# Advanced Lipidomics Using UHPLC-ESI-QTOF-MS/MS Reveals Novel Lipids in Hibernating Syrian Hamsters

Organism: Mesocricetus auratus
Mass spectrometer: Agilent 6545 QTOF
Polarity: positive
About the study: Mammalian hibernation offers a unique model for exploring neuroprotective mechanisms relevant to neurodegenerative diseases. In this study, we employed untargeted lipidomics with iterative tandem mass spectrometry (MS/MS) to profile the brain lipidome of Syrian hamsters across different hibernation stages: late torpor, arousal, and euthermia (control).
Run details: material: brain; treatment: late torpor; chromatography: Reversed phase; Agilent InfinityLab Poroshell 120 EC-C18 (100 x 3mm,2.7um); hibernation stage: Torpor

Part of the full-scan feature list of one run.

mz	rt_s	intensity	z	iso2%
796.586	692	1.2e5	1	12
650.620	692	5.9e4	1	8
804.630	692	3.4e4	1	-
818.571	692	2.6e4	1	-
1576.224	692	2.5e4	1	49
811.101	692	2.1e4	-	-
782.650	692	1.9e4	1	16
592.566	692	1.4e4	1	11
854.638	692	8.2e3	1	19
614.548	692	7.2e3	1	11
574.555	692	7.1e3	1	-
840.555	692	6.7e3	1	-
810.600	693	5.1e5	1	9
826.572	693	3.0e4	1	18
892.601	693	2.6e4	1	14
895.576	693	1.2e4	1	14
568.335	693	7.9e3	1	-
1598.205	693	6.7e3	1	50
868.558	693	6.3e3	-	-
814.634	695	4.5e5	1	10
872.686	695	1.4e5	1	12
836.615	695	3.4e4	1	-
811.668	695	2.7e4	-	-
758.222	696	3.8e4	1	52
799.249	696	3.5e4	1	56
774.644	696	1.3e4	-	-
746.570	697	1.2e5	1	9
822.643	697	5.0e4	1	-
768.552	697	2.6e4	1	-
775.643	697	2.3e4	1	12
739.569	697	2.1e4	1	-
800.660	697	2.0e4	-	-
734.614	697	9.2e3	1	-
716.558	697	8.0e3	1	-
858.713	697	7.1e3	1	-
1261.373	698	1.6e5	1	-
830.647	698	8.1e4	1	12
1220.345	698	6.7e4	1	-
866.719	698	4.6e4	1	15
778.574	698	1.8e4	1	-
800.556	698	6.3e3	1	-
772.586	699	7.7e4	1	12
808.628	699	2.5e4	-	-
808.664	699	2.2e4	1	-
794.567	699	2.0e4	1	-
626.619	699	1.5e4	1	-
844.606	699	1.2e4	1	-
816.549	699	8.6e3	1	-
395.305	699	6.2e3	-	-
409.321	699	6.0e3	1	-
834.644	700	9.2e4	1	-
801.658	700	4.1e4	1	12
812.661	700	2.8e4	1	-
794.650	700	1.9e4	1	-
870.714	700	1.7e4	1	-
742.575	700	1.4e4	1	13
786.645	700	7.5e3	-	-
391.284	700	6.5e3	1	-
864.647	700	6.5e3	1	-
765.585	701	3.9e4	1	14
760.629	701	2.0e4	-	-
1127.350	702	9.1e4	1	103
1086.323	702	4.3e4	1	99
761.650	702	2.6e4	1	12
780.631	703	6.9e4	1	11
623.620	703	3.6e4	1	9
758.650	703	2.8e4	1	-
816.704	703	2.8e4	1	15
638.619	703	2.6e4	1	-
848.659	703	1.2e4	1	-
787.666	703	1.2e4	-	-
840.648	703	9.9e3	1	15
565.566	703	8.3e3	1	-
826.675	703	6.6e3	-	-
827.674	703	6.6e3	-	-
806.647	704	2.2e4	1	-
368.425	704	1.6e4	1	-
784.663	704	1.1e4	-	-
842.718	704	9.8e3	-	-
482.405	704	7.1e3	1	-
806.606	705	2.5e4	-	-
642.545	705	1.0e4	1	-
828.587	705	8.4e3	1	-
798.601	705	6.6e3	1	-
776.620	706	9.4e3	1	-
799.668	706	8.8e3	-	-
438.379	706	6.4e3	1	-
780.592	707	3.1e5	1	11
548.504	707	1.4e5	1	7
802.573	707	8.9e4	1	14
807.600	707	3.9e4	1	-
824.554	707	3.3e4	1	16
818.648	707	2.5e4	1	-
668.561	707	1.9e4	1	-
475.415	707	1.3e4	1	-
589.530	707	1.1e4	1	-
796.665	707	9.5e3	-	-
839.642	707	8.4e3	-	-
673.517	707	7.2e3	1	-
802.635	708	2.9e4	1	13
